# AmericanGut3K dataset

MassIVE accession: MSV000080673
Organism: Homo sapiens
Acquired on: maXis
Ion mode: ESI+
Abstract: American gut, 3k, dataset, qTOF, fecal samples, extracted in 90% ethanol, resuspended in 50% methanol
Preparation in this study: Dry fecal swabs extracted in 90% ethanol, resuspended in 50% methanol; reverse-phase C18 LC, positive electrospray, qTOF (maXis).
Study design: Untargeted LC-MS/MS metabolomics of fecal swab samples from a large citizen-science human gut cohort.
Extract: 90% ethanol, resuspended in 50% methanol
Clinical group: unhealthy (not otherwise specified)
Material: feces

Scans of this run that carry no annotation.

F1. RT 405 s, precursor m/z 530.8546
89.058 ... 24
90.059 ... 7
131.069 ... 8
137.132 ... 10
173.119 ... 7
183.102 ... 7
199.126 ... 9
209.191 ... 9
210.114 ... 18
225.194 ... 8
242.846 ... 7
247.198 ... 6
255.233 ... 100
256.235 ... 13
256.924 ... 9
285.163 ... 8
299.675 ... 6
303.109 ... 7
320.115 ... 8
325.270 ... 9
350.281 ... 6
442.273 ... 7
457.286 ... 7
471.225 ... 6
522.339 ... 12
523.273 ... 8
529.296 ... 59
529.334 ... 33

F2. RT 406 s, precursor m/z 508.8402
89.058 ... 11
93.071 ... 6
97.099 ... 4
111.120 ... 5
115.074 ... 4
130.051 ... 4
133.085 ... 17
164.114 ... 4
174.796 ... 4
177.112 ... 13
199.093 ... 4
199.128 ... 8
227.170 ... 6
227.198 ... 53
228.202 ... 6
229.223 ... 4
232.133 ... 5
255.230 ... 100
256.229 ... 15
267.175 ... 5
268.160 ... 4
271.185 ... 6
309.189 ... 5
387.248 ... 7
409.078 ... 5
429.115 ... 4
482.698 ... 4
507.294 ... 23

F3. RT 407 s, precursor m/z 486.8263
89.059 ... 3
95.087 ... 13
97.063 ... 4
133.085 ... 10
147.098 ... 3
155.098 ... 4
211.203 ... 11
212.215 ... 4
255.231 ... 100
256.234 ... 16
259.081 ... 4
276.161 ... 4
291.273 ... 4
295.194 ... 4
301.089 ... 5
305.247 ... 5
337.726 ... 4
353.268 ... 4
371.728 ... 3
373.711 ... 5
377.215 ... 3
469.310 ... 4
478.324 ... 5
485.271 ... 18
485.309 ... 9
486.828 ... 4

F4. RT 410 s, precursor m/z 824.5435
255.233 ... 2
256.235 ... 3
257.234 ... 2
595.324 ... 2
820.589 ... 3
821.582 ... 1
824.543 ... 100

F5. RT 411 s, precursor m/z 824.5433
255.231 ... 3
256.237 ... 2
595.329 ... 3
820.594 ... 3
824.544 ... 100

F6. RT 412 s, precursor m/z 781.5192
551.305 ... 1
779.513 ... 100
781.520 ... 11

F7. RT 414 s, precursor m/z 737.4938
507.277 ... 1
735.488 ... 100
737.496 ... 10

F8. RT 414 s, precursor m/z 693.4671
463.250 ... 1
691.462 ... 100
693.467 ... 10

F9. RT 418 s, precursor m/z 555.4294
89.059 ... 4
133.085 ... 3
255.231 ... 100
256.234 ... 17
257.237 ... 2
537.401 ... 17
538.403 ... 5
539.406 ... 2
553.335 ... 1
555.429 ... 8

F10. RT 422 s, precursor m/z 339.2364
95.087 ... 63
109.101 ... 88
121.089 ... 82
123.112 ... 53
149.127 ... 48
157.050 ... 67
183.173 ... 48
251.069 ... 82
253.146 ... 60
254.859 ... 92
255.862 ... 60
265.106 ... 45
281.293 ... 100
295.954 ... 60

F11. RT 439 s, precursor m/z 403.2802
111.116 ... 6
163.073 ... 6
237.060 ... 5
237.182 ... 4
247.240 ... 5
255.003 ... 6
331.287 ... 10
351.141 ... 9
361.837 ... 5
362.423 ... 4
363.177 ... 10
386.026 ... 6
401.265 ... 6
403.277 ... 100

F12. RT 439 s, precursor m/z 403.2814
105.007 ... 3
107.069 ... 4
147.096 ... 5
155.144 ... 3
168.859 ... 3
196.855 ... 3
211.203 ... 4
213.057 ... 5
221.224 ... 3
225.056 ... 3
228.262 ... 4
241.884 ... 3
253.878 ... 4
254.115 ... 3
264.064 ... 3
269.249 ... 4
305.241 ... 3
384.196 ... 3
401.271 ... 6
401.299 ... 5
403.279 ... 100

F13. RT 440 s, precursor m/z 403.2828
97.103 ... 10
109.065 ... 6
134.092 ... 4
228.999 ... 5
346.144 ... 5
363.172 ... 5
368.237 ... 8
401.268 ... 5
403.281 ... 100

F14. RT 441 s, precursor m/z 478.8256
89.062 ... 4
123.115 ... 4
133.065 ... 6
133.087 ... 19
166.089 ... 5
175.096 ... 4
178.117 ... 6
201.863 ... 3
221.142 ... 4
237.107 ... 6
239.195 ... 5
239.235 ... 11
240.239 ... 4
277.715 ... 5
283.170 ... 5
283.266 ... 100
284.266 ... 20
327.301 ... 5
330.240 ... 6
333.279 ... 4
342.984 ... 6
353.223 ... 4
366.246 ... 4
438.046 ... 4
441.346 ... 7
451.156 ... 4
453.089 ... 4
461.255 ... 3

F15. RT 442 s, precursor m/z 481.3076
87.042 ... 6
109.101 ... 3
111.118 ... 4
124.084 ... 3
133.086 ... 22
144.074 ... 3
146.093 ... 3
175.095 ... 3
177.113 ... 9
178.109 ... 5
221.132 ... 3
221.146 ... 4
232.125 ... 3
241.123 ... 3
243.153 ... 3
267.182 ... 3
269.249 ... 3
283.263 ... 89
284.268 ... 11
296.195 ... 4
353.219 ... 3
397.250 ... 3
460.295 ... 3
461.437 ... 4
470.319 ... 3
478.044 ... 3
479.341 ... 14
481.308 ... 100

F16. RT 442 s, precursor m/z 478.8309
81.070 ... 5
89.058 ... 12
95.084 ... 14
98.986 ... 9
109.102 ... 7
123.113 ... 6
131.062 ... 6
133.087 ... 11
166.087 ... 8
181.001 ... 4
188.104 ... 8
195.017 ... 6
239.238 ... 6
266.998 ... 5
283.226 ... 4
283.262 ... 100
284.268 ... 16
286.157 ... 5
351.199 ... 6
351.735 ... 8
359.219 ... 6
363.190 ... 5
437.771 ... 7
443.270 ... 7
461.294 ... 5
464.368 ... 5
470.319 ... 5
477.320 ... 5

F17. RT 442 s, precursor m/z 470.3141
85.101 ... 8
87.042 ... 12
127.147 ... 11
144.069 ... 13
187.036 ... 20
193.154 ... 7
254.149 ... 11
272.229 ... 7
283.264 ... 100
284.264 ... 25
285.269 ... 9
296.304 ... 6
302.127 ... 15
302.250 ... 9
329.195 ... 10
342.290 ... 8
351.270 ... 7
403.293 ... 8
404.279 ... 8
415.346 ... 6
453.332 ... 13
464.209 ... 8
467.280 ... 10
467.409 ... 8
467.519 ... 7
468.298 ... 15
470.320 ... 14

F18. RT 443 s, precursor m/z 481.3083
85.100 ... 1
87.044 ... 1
89.060 ... 5
95.084 ... 4
99.113 ... 1
109.099 ... 1
133.085 ... 7
143.062 ... 1
149.135 ... 2
155.098 ... 2
177.110 ... 4
188.104 ... 1
189.167 ... 1
221.143 ... 1
228.239 ... 1
239.232 ... 2
258.160 ... 1
275.141 ... 1
283.263 ... 33
284.267 ... 8
285.268 ... 1
307.223 ... 2
351.207 ... 1
371.239 ... 1
470.312 ... 3
478.823 ... 2
479.331 ... 4
481.306 ... 100

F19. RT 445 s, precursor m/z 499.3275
144.081 ... 7
166.086 ... 4
188.064 ... 5
219.209 ... 3
221.139 ... 5
232.127 ... 5
239.238 ... 4
253.010 ... 5
255.146 ... 4
261.261 ... 4
263.267 ... 3
271.069 ... 4
274.251 ... 4
283.263 ... 20
284.250 ... 3
290.290 ... 5
319.303 ... 3
379.326 ... 4
381.295 ... 4
421.209 ... 5
439.325 ... 5
442.335 ... 7
496.821 ... 12
497.355 ... 5
499.324 ... 100

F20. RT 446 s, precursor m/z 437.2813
80.949 ... 6
87.047 ... 10
98.969 ... 6
98.984 ... 18
113.129 ... 7
116.989 ... 6
121.094 ... 9
124.079 ... 9
127.142 ... 6
133.084 ... 10
134.088 ... 5
147.114 ... 7
162.948 ... 6
171.117 ... 5
177.111 ... 7
235.051 ... 9
239.235 ... 8
258.250 ... 7
267.168 ... 5
282.105 ... 5
283.266 ... 29
284.269 ... 7
377.268 ... 23
397.236 ... 5
409.766 ... 6
419.191 ... 6
435.307 ... 15
437.286 ... 100

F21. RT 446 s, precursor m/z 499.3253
85.104 ... 9
93.067 ... 8
101.057 ... 6
124.932 ... 4
143.102 ... 7
171.137 ... 5
199.092 ... 7
216.162 ... 5
242.277 ... 5
264.021 ... 5
283.257 ... 11
286.024 ... 4
309.279 ... 7
322.273 ... 7
405.209 ... 6
436.275 ... 5
436.318 ... 8
438.204 ... 7
439.315 ... 5
441.312 ... 9
457.344 ... 5
496.320 ... 9
496.815 ... 16
497.400 ... 6
499.324 ... 100

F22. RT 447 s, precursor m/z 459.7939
107.068 ... 9
123.105 ... 10
133.087 ... 13
177.113 ... 6
199.160 ... 21
227.140 ... 5
239.231 ... 7
240.245 ... 12
262.180 ... 9
269.224 ... 6
283.202 ... 10
283.268 ... 57
284.258 ... 8
286.284 ... 6
291.273 ... 9
297.216 ... 5
304.922 ... 5
341.305 ... 6
397.350 ... 7
415.351 ... 5
457.339 ... 16
459.793 ... 100

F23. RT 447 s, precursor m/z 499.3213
95.084 ... 4
97.100 ... 4
152.832 ... 4
161.132 ... 5
169.050 ... 6
177.114 ... 5
214.143 ... 3
239.236 ... 4
245.229 ... 4
251.127 ... 5
298.259 ... 3
299.277 ... 4
320.315 ... 6
321.263 ... 4
350.134 ... 4
379.331 ... 4
410.770 ... 4
415.334 ... 4
424.097 ... 4
441.290 ... 4
441.322 ... 8
466.319 ... 5
470.059 ... 8
496.810 ... 4
497.050 ... 4
497.333 ... 17
497.582 ... 4
499.328 ... 100

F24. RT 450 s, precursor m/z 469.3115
89.060 ... 3
97.104 ... 3
131.071 ... 1
133.084 ... 3
152.068 ... 1
177.109 ... 1
221.128 ... 2
231.087 ... 1
231.205 ... 1
239.141 ... 2
309.275 ... 1
310.279 ... 1
352.273 ... 1
411.312 ... 1
427.345 ... 1
466.529 ... 1
469.314 ... 100

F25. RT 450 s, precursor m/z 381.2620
111.112 ... 8
159.124 ... 10
241.088 ... 6
309.217 ... 8
319.163 ... 10
344.291 ... 10
363.309 ... 6
365.197 ... 7
381.263 ... 100

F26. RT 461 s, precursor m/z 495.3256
133.084 ... 20
144.079 ... 14
147.114 ... 8
175.135 ... 6
177.095 ... 9
187.064 ... 9
209.942 ... 10
219.078 ... 7
231.081 ... 7
232.125 ... 8
243.125 ... 9
261.146 ... 8
267.166 ... 6
283.262 ... 39
306.835 ... 7
309.230 ... 6
375.285 ... 11
432.196 ... 10
433.291 ... 7
434.280 ... 6
436.363 ... 7
463.314 ... 8
469.139 ... 9
477.368 ... 6
481.256 ... 7
493.239 ... 9
493.310 ... 6
495.325 ... 100

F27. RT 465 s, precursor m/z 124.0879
83.060 ... 10
124.086 ... 100

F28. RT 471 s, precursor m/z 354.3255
75.027 ... 6
77.005 ... 20
95.013 ... 10
97.044 ... 6
97.102 ... 11
101.041 ... 7
115.060 ... 6
117.074 ... 22
127.089 ... 7
127.144 ... 8
131.079 ... 14
137.128 ... 7
143.088 ... 5
147.084 ... 25
159.106 ... 6
163.115 ... 7
165.165 ... 5
245.191 ... 8
251.229 ... 5
295.286 ... 7
296.296 ... 7
301.296 ... 4
310.315 ... 5
313.293 ... 37
331.302 ... 100
332.303 ... 13
336.201 ... 7
349.313 ... 12

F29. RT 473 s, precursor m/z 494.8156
89.059 ... 62
133.086 ... 48
134.087 ... 16
151.081 ... 14
159.099 ... 10
171.140 ... 42
177.118 ... 14
178.987 ... 10
187.038 ... 10
199.178 ... 12
214.155 ... 13
218.041 ... 8
226.039 ... 11
262.275 ... 11
297.279 ... 15
298.277 ... 24
311.297 ... 100
312.295 ... 45
313.300 ... 14
314.209 ... 8
328.195 ... 8
341.093 ... 8
353.199 ... 10
431.351 ... 8
462.448 ... 8
483.823 ... 10
493.217 ... 19
494.814 ... 25

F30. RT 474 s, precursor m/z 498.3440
89.063 ... 9
102.068 ... 5
131.069 ... 7
133.084 ... 30
151.154 ... 5
175.147 ... 11
177.112 ... 9
188.063 ... 4
265.159 ... 7
294.330 ... 5
303.795 ... 7
311.294 ... 100
312.298 ... 27
313.292 ... 15
321.955 ... 5
322.346 ... 5
323.264 ... 7
325.265 ... 4
337.981 ... 5
344.217 ... 5
416.368 ... 5
479.351 ... 5
495.322 ... 51
495.565 ... 16
495.828 ... 37
496.319 ... 13
496.587 ... 5
498.348 ... 16

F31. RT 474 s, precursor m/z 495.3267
89.060 ... 17
95.082 ... 4
97.100 ... 4
98.981 ... 7
133.085 ... 22
134.079 ... 4
151.118 ... 4
155.014 ... 3
159.142 ... 3
171.131 ... 4
175.091 ... 3
177.111 ... 20
199.113 ... 3
221.138 ... 9
267.274 ... 5
270.973 ... 3
311.294 ... 80
312.267 ... 3
312.297 ... 17
317.187 ... 3
351.697 ... 4
353.210 ... 3
397.135 ... 3
431.387 ... 4
485.300 ... 3
493.214 ... 4
493.553 ... 9
495.324 ... 100

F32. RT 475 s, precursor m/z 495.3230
85.100 ... 2
89.058 ... 15
90.061 ... 4
95.085 ... 3
98.985 ... 7
111.080 ... 3
133.084 ... 13
155.099 ... 2
171.060 ... 2
175.134 ... 2
177.113 ... 12
226.121 ... 2
242.290 ... 2
267.269 ... 4
291.005 ... 4
298.274 ... 2
310.309 ... 3
311.296 ... 42
312.296 ... 11
313.271 ... 3
333.190 ... 3
350.694 ... 2
437.362 ... 2
442.266 ... 2
454.147 ... 2
490.120 ... 2
493.349 ... 2
495.324 ... 100

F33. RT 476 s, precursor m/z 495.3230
81.068 ... 2
89.056 ... 4
98.984 ... 2
109.101 ... 2
115.071 ... 2
118.092 ... 2
123.111 ... 2
124.077 ... 2
133.087 ... 12
175.099 ... 2
177.113 ... 7
197.232 ... 2
221.140 ... 2
233.082 ... 2
265.159 ... 3
267.272 ... 4
268.267 ... 2
275.915 ... 2
283.171 ... 2
311.294 ... 37
312.294 ... 14
374.939 ... 2
411.710 ... 2
431.345 ... 2
481.249 ... 2
493.264 ... 2
493.350 ... 2
495.321 ... 100

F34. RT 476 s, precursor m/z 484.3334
83.081 ... 6
97.104 ... 8
115.075 ... 8
117.094 ... 15
127.146 ... 6
174.153 ... 9
175.147 ... 6
177.107 ... 8
178.116 ... 14
183.119 ... 6
199.095 ... 7
207.211 ... 9
219.124 ... 6
267.265 ... 6
311.297 ... 100
312.299 ... 29
313.277 ... 6
313.305 ... 8
347.282 ... 6
351.198 ... 6
377.215 ... 5
417.202 ... 7
442.373 ... 6
457.281 ... 6
457.335 ... 7
465.364 ... 10
481.293 ... 6
481.356 ... 7

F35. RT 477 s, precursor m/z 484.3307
85.100 ... 8
97.097 ... 7
111.115 ... 12
135.120 ... 10
145.124 ... 5
166.088 ... 11
173.152 ... 9
199.121 ... 11
217.100 ... 10
240.141 ... 6
257.189 ... 9
269.161 ... 12
283.171 ... 6
293.208 ... 13
311.296 ... 100
312.301 ... 23
313.246 ... 6
313.298 ... 9
388.266 ... 6
390.087 ... 6
422.763 ... 6
464.421 ... 19
465.406 ... 6
481.251 ... 6
481.313 ... 8
481.370 ... 22
482.354 ... 12
482.433 ... 8

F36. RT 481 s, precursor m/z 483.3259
85.101 ... 8
87.042 ... 8
139.111 ... 6
157.121 ... 6
177.112 ... 5
221.138 ... 4
231.197 ... 8
233.179 ... 6
256.255 ... 8
267.271 ... 6
283.021 ... 4
311.296 ... 17
314.299 ... 6
361.161 ... 6
390.034 ... 7
423.195 ... 4
480.399 ... 4
480.543 ... 13
480.808 ... 5
481.259 ... 4
481.353 ... 7
481.565 ... 7
483.329 ... 100

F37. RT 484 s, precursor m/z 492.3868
162.910 ... 4
177.163 ... 3
183.206 ... 4
218.023 ... 4
228.205 ... 5
311.258 ... 6
311.292 ... 100
312.298 ... 23
313.301 ... 9
329.296 ... 5
331.971 ... 3
352.941 ... 3
353.259 ... 4
457.359 ... 3
475.352 ... 3
490.462 ... 5
490.511 ... 3

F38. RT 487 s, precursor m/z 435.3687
85.099 ... 8
98.983 ... 100
116.996 ... 13
182.139 ... 6
198.011 ... 6
198.992 ... 8
207.091 ... 6
215.021 ... 5
223.100 ... 8
227.188 ... 7
231.005 ... 6
249.075 ... 6
267.170 ... 17
312.287 ... 10
317.088 ... 5
322.268 ... 5
337.146 ... 4
371.298 ... 6
389.226 ... 4
410.290 ... 6

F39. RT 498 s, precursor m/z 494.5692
87.047 ... 8
95.080 ... 8
98.980 ... 18
175.153 ... 16
220.212 ... 8
306.842 ... 10
310.235 ... 10
357.340 ... 5
431.346 ... 6
453.329 ... 8
457.335 ... 6
464.373 ... 8
465.380 ... 7
467.832 ... 6
476.836 ... 5
492.378 ... 6
492.543 ... 12
494.564 ... 100

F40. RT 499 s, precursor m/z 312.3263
97.100 ... 5
118.088 ... 6
133.079 ... 7
142.163 ... 9
252.232 ... 8
268.093 ... 5
279.247 ... 5
293.210 ... 11
310.138 ... 6
310.289 ... 6
310.311 ... 6
312.330 ... 100

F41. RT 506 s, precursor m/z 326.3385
120.091 ... 5
132.009 ... 9
132.998 ... 4
161.061 ... 6
230.893 ... 8
243.878 ... 6
248.125 ... 7
266.283 ... 4
284.292 ... 21
285.292 ... 6
322.838 ... 4
324.211 ... 7
324.323 ... 15
326.340 ... 100

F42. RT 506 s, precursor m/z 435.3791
74.995 ... 6
93.064 ... 4
98.984 ... 100
116.994 ... 17
163.145 ... 3
184.975 ... 3
194.993 ... 5
197.018 ... 3
213.002 ... 6
229.002 ... 3
231.019 ... 3
233.990 ... 5
249.181 ... 3
256.262 ... 4
263.086 ... 5
267.164 ... 2
268.184 ... 4
387.088 ... 3
415.335 ... 4
431.353 ... 2
433.302 ... 11
433.363 ... 4

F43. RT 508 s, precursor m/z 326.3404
81.073 ... 12
116.996 ... 5
145.059 ... 6
146.017 ... 6
158.962 ... 8
165.166 ... 8
168.168 ... 8
186.220 ... 6
187.033 ... 8
281.107 ... 7
282.278 ... 5
283.306 ... 7
284.296 ... 61
285.266 ... 6
285.300 ... 24
286.299 ... 11
288.734 ... 5
307.235 ... 7
309.301 ... 6
309.995 ... 6
324.283 ... 5
324.320 ... 9
326.338 ... 100

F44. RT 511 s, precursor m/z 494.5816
86.104 ... 40
95.084 ... 49
98.984 ... 100
200.201 ... 21
227.194 ... 40
229.046 ... 25
232.871 ... 27
293.117 ... 25
375.215 ... 33
376.237 ... 28
411.158 ... 29
433.306 ... 47
453.334 ... 71
465.381 ... 24
489.005 ... 24

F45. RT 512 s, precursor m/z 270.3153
76.110 ... 8
85.100 ... 14
208.217 ... 4
228.126 ... 5
270.312 ... 100

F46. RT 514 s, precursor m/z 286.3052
95.088 ... 7
147.119 ... 9
284.242 ... 8
284.294 ... 100
286.309 ... 30

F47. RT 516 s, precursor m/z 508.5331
83.089 ... 27
99.079 ... 20
133.087 ... 23
158.148 ... 20
175.132 ... 20
194.087 ... 25
196.000 ... 24
209.119 ... 24
212.151 ... 26
213.132 ... 15
227.201 ... 36
256.263 ... 100
257.266 ... 26
269.798 ... 17
271.271 ... 19
284.295 ... 71
304.807 ... 26
319.148 ... 21
371.156 ... 16
407.313 ... 19
445.339 ... 13
505.327 ... 13
505.734 ... 20
506.327 ... 24

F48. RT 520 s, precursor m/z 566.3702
102.076 ... 11
117.093 ... 8
118.092 ... 6
199.173 ... 9
227.199 ... 49
228.199 ... 14
257.233 ... 7
265.101 ... 7
281.306 ... 6
282.276 ... 48
283.272 ... 11
285.287 ... 6
293.952 ... 6
310.269 ... 7
310.313 ... 39
311.293 ... 17
313.339 ... 10
325.125 ... 6
327.343 ... 11
401.716 ... 11
504.344 ... 7
534.449 ... 8
551.117 ... 11
563.360 ... 6
564.330 ... 8
564.377 ... 7
564.430 ... 7
566.369 ... 100

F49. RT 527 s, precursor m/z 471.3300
87.041 ... 8
107.965 ... 6
137.006 ... 7
201.124 ... 6
235.243 ... 7
247.017 ... 9
274.279 ... 7
283.266 ... 6
284.801 ... 5
301.124 ... 5
319.135 ... 5
375.101 ... 10
395.336 ... 5
425.333 ... 5
429.269 ... 13
465.764 ... 5
468.507 ... 5
469.201 ... 6
469.402 ... 9
471.335 ... 100

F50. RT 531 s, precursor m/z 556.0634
81.031 ... 65
87.045 ... 72
98.988 ... 51
99.079 ... 38
115.074 ... 36
117.095 ... 100
133.075 ... 47
166.131 ... 60
175.135 ... 32
186.124 ... 86
187.125 ... 35
191.898 ... 35
196.145 ... 36
204.150 ... 33
233.171 ... 65
309.249 ... 39
331.203 ... 33
357.151 ... 34
368.759 ... 38
425.055 ... 34
451.105 ... 36
468.865 ... 35
490.863 ... 32
506.660 ... 56
553.404 ... 76
553.848 ... 60
554.087 ... 35
554.416 ... 75

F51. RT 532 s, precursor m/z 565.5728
81.029 ... 18
101.058 ... 8
118.089 ... 12
228.811 ... 13
247.827 ... 11
265.264 ... 9
281.294 ... 23
282.279 ... 90
283.279 ... 29
292.157 ... 12
299.305 ... 30
309.236 ... 9
309.332 ... 20
310.312 ... 38
311.295 ... 14
313.327 ... 10
327.335 ... 9
385.237 ... 16
428.207 ... 10
516.336 ... 12
529.508 ... 11
554.866 ... 11
558.440 ... 9
562.327 ... 14
563.329 ... 12
563.390 ... 11
563.447 ... 10
565.566 ... 100
